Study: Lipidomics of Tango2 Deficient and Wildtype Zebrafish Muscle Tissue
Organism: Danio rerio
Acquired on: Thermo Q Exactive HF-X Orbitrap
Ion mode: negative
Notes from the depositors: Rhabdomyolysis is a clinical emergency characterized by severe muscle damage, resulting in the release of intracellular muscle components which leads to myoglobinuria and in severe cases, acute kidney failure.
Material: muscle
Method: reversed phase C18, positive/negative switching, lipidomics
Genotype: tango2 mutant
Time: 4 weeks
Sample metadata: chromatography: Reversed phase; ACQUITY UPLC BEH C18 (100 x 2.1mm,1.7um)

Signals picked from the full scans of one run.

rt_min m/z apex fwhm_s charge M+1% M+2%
9.72 1510.1054 1.1e6 10 - - -
9.77 711.5467 9.4e5 5 - - -
9.79 820.5163 2.2e6 55 1 59 -
9.79 1556.0815 1.9e6 9 - - -
9.79 1531.0841 1.4e6 5 - - -
9.79 1505.0682 1.1e6 5 - - -
9.79 1621.1050 1.1e6 5 - - -
9.79 888.4509 1.0e6 8 - - -
9.79 563.5423 8.5e5 6 - - -
9.79 703.5134 7.0e5 5 - - -
9.81 844.5774 1.5e6 14 - - -
9.81 784.5522 1.4e6 10 - - -
9.81 746.5798 1.2e6 8 - - -
9.81 758.5156 1.1e6 11 - - -
9.81 1638.1047 1.0e6 10 - - -
9.81 1664.1287 7.7e5 9 1 138 -
9.81 648.0487 6.3e5 6 - - -
9.83 946.6197 2.1e6 8 1 76 -
9.83 856.5132 1.8e6 11 1 61 -
9.83 762.8926 1.4e6 8 - - -
9.83 1482.0720 1.2e6 8 - - -
9.83 975.4599 1.1e6 8 1 51 -
9.85 328.2365 1.1e6 5 - - -
9.87 616.4997 1.9e6 8 - - -
9.87 1587.1244 1.3e6 6 - - -
9.87 303.2333 1.2e6 8 - - -
9.89 1660.1552 2.0e6 9 1 98 55
9.89 863.5301 1.3e6 39 - - -
9.89 1685.1630 1.3e6 6 1 70 -
9.89 852.1000 1.2e6 15 - - -
9.89 1465.9744 8.7e5 55 - - -
9.91 1672.1578 1.9e6 5 1 118 -
9.91 1504.0727 1.6e6 16 - - -
9.91 848.5842 1.5e6 6 - - -
9.91 759.5191 1.2e6 13 - - -
9.91 700.5313 1.1e6 6 - - -
9.91 843.5542 1.1e6 5 - - -
9.91 478.2946 1.0e6 9 - - -
9.91 1500.1527 9.6e5 5 - - -
9.91 764.5595 7.1e5 5 - - -
9.93 721.6129 1.8e6 5 - - -
9.93 726.5471 1.7e6 14 1 67 -
9.93 781.6338 1.7e6 6 - - -
9.93 1029.8755 1.6e6 14 - - -
9.93 1508.0857 1.4e6 13 1 107 -
9.93 708.4992 1.2e6 18 - - -
9.93 737.5417 1.1e6 5 - - -
9.93 381.1338 8.2e5 29 - - -
9.95 734.5146 1.7e6 5 1 40 -
9.95 1044.8595 1.3e6 13 1 67 -
9.95 997.8709 8.3e5 11 - - -
9.95 231.0638 6.1e5 10 - - -
9.98 1478.0656 1.4e6 8 - - -
9.98 735.5841 5.4e5 6 - - -
10.00 1654.1643 2.2e6 5 1 89 51
10.00 1540.2066 1.9e6 5 1 90 -
10.02 858.5678 1.8e6 8 - - -
10.02 699.4994 1.6e6 6 - - -
10.02 744.4902 1.3e6 6 - - -
10.02 1577.1184 1.2e6 6 - - -
10.02 989.4978 7.0e5 9 - - -
10.02 683.0482 5.3e5 13 - - -
10.04 255.2330 1.2e6 26 - - -
10.04 725.5148 1.2e6 5 - - -
10.04 873.5526 9.9e5 9 - - -
10.06 555.3858 1.4e6 8 - - -
10.06 662.4783 1.1e6 5 - - -
10.06 845.5656 1.0e6 19 - - -
10.08 281.2488 1.0e6 35 - - -
10.08 229.0094 7.0e5 19 - - -
10.10 756.5210 2.0e6 8 1 39 -
10.10 696.4989 1.9e6 8 - - -
10.10 303.2330 1.1e6 8 - - -
10.10 630.0456 8.4e5 19 - - -
10.10 923.5714 6.7e5 11 - - -
10.10 1602.1329 6.3e5 16 - - -
10.12 1484.0749 1.5e6 10 1 87 51
10.12 814.5638 1.2e6 8 - - -
10.14 808.5153 2.2e6 42 - - -
10.14 1558.1150 2.0e6 12 1 40 -
10.14 1568.1156 1.8e6 7 - - -
10.14 844.5532 1.1e6 7 - - -
10.14 821.5202 1.0e6 29 - - -
10.14 1628.1574 9.4e5 6 - - -
10.14 568.4953 7.2e5 5 - - -
10.16 750.5323 2.1e6 6 - - -
10.16 1646.1714 1.5e6 5 1 49 -
10.16 1538.1082 8.8e5 7 - - -
10.18 869.5684 1.8e6 5 1 46 -
10.18 842.5470 1.5e6 6 - - -
10.18 1686.1749 1.4e6 5 - - -
10.18 797.5375 1.1e6 6 - - -
10.18 920.5676 1.1e6 5 - - -
10.18 1642.1267 8.9e5 5 - - -
10.18 910.5571 8.2e5 11 - - -
10.18 329.2490 7.3e5 6 - - -
10.22 753.5426 2.1e6 12 - - -
10.22 1504.0834 1.9e6 6 1 91 64
10.22 814.5037 1.7e6 9 1 70 -
10.22 784.5166 1.2e6 37 - - -
10.22 825.5483 7.4e5 6 - - -
10.22 581.0536 6.4e5 25 - - -
10.24 1277.0612 1.7e6 5 - - -
10.24 1451.0988 1.6e6 5 1 74 -
10.24 1521.0657 1.6e6 5 - - -
10.24 436.2841 1.4e6 7 - - -
10.24 798.5348 1.3e6 6 - - -
10.24 590.4941 1.1e6 6 - - -
10.24 854.0919 6.6e5 26 - - -
10.27 796.6045 2.1e6 5 - - -
10.27 1577.1461 9.3e5 5 - - -
10.27 782.4993 8.7e5 15 - - -
10.27 824.5458 6.9e5 25 - - -
10.27 648.0462 6.8e5 39 - - -
10.29 481.5128 2.1e6 6 - - -
10.29 592.5308 2.0e6 9 - - -
10.29 499.5237 1.5e6 7 - - -
10.29 1484.0868 1.4e6 6 1 85 -
10.29 736.5818 1.3e6 7 - - -
10.29 643.5281 1.2e6 6 - - -
10.29 1517.1391 1.1e6 6 - - -
10.29 896.5672 1.1e6 19 - - -
10.29 293.1795 7.3e5 24 - - -
10.29 1603.1640 6.5e5 5 - - -
10.29 306.9996 5.9e5 15 - - -
10.31 1545.1037 9.7e5 5 - - -
10.33 799.5518 1.2e6 15 - - -
10.33 729.6177 1.1e6 27 - - -
10.33 1506.0612 9.1e5 5 1 113 -
10.33 522.4905 8.5e5 14 - - -
10.35 798.5678 2.0e6 9 - - -
10.35 1481.1087 1.1e6 15 1 105 -
10.35 710.5179 9.9e5 20 - - -
10.35 480.3103 8.3e5 12 - - -
10.35 823.5356 7.2e5 15 - - -
10.37 951.4586 1.5e6 6 1 64 -
10.37 1515.0643 1.5e6 5 - - -
10.37 677.4360 1.4e6 5 - - -
10.37 1570.1189 1.2e6 19 - - -
10.37 301.2174 1.1e6 5 - - -
10.37 1540.0836 1.1e6 10 - - -
10.37 860.5467 5.8e5 7 - - -
10.39 1557.0796 1.7e6 5 - - -
10.39 473.2837 1.7e6 9 - - -
10.39 1533.1094 1.5e6 21 1 95 -
10.39 1604.1316 9.8e5 9 1 91 90
10.39 1585.1441 9.2e5 14 - - -
10.39 948.6374 8.1e5 5 - - -
10.41 762.5676 2.2e6 10 - - -
10.41 1662.1723 1.2e6 5 1 105 -
10.41 1608.1359 8.9e5 20 1 122 74
10.41 863.5563 8.7e5 9 - - -
10.43 946.5819 2.0e6 7 1 62 -
10.43 1669.1288 1.4e6 5 - - -
10.43 1636.1589 1.0e6 9 1 68 -
10.43 1677.1916 1.0e6 6 - - -
10.43 329.2489 9.5e5 10 - - -
10.43 327.0055 5.8e5 18 - - -
10.45 1582.1246 2.2e6 10 1 103 70
10.45 700.5763 1.5e6 6 - - -
10.45 1688.1919 1.4e6 5 1 116 60
10.45 849.5533 1.2e6 11 - - -
10.45 661.6163 9.0e5 14 - - -
10.45 1700.1908 8.9e5 5 - - -
10.45 1065.5304 8.6e5 7 - - -
10.45 735.5818 6.7e5 16 - - -
10.47 1556.1089 1.9e6 9 1 110 -
10.47 1613.1528 1.6e6 8 - - -
10.47 1481.1374 1.2e6 6 - - -
10.47 288.2927 1.1e6 9 - - -
10.49 1559.1279 1.7e6 6 - - -
10.49 1532.1157 1.3e6 5 - - -
10.49 828.5200 9.7e5 6 - - -
10.49 676.4946 9.6e5 16 - - -
10.49 812.5443 9.6e5 8 - - -
10.49 303.2333 9.3e5 6 - - -
10.49 896.4903 7.6e5 5 - - -
10.49 223.0284 6.2e5 18 - - -
10.52 614.5387 2.1e6 8 1 36 -
10.52 1494.0932 1.9e6 6 1 79 -
10.52 871.5748 1.7e6 9 - - -
10.52 1443.1160 1.6e6 8 - - -
10.52 1474.0918 1.2e6 6 1 118 -
10.52 1486.0873 1.1e6 6 1 83 -
10.52 809.5192 1.1e6 44 - - -
10.52 621.5846 1.1e6 10 - - -
10.52 1500.1035 1.0e6 19 - - -
10.52 703.5789 9.2e5 6 - - -
10.52 763.6032 8.9e5 6 - - -
10.52 1463.0956 8.4e5 6 - - -
10.52 604.5098 8.4e5 6 - - -
10.52 1469.1351 7.1e5 5 - - -
10.52 651.0561 5.5e5 10 - - -
10.54 1483.0966 1.2e6 6 - - -
10.54 1506.0856 5.0e5 6 - - -
10.56 672.4997 1.1e6 8 - - -
10.56 822.5313 1.1e6 19 - - -
10.56 811.5348 9.7e5 16 - - -
10.56 815.6013 9.3e5 5 - - -
10.60 1632.1804 1.7e6 5 1 92 -
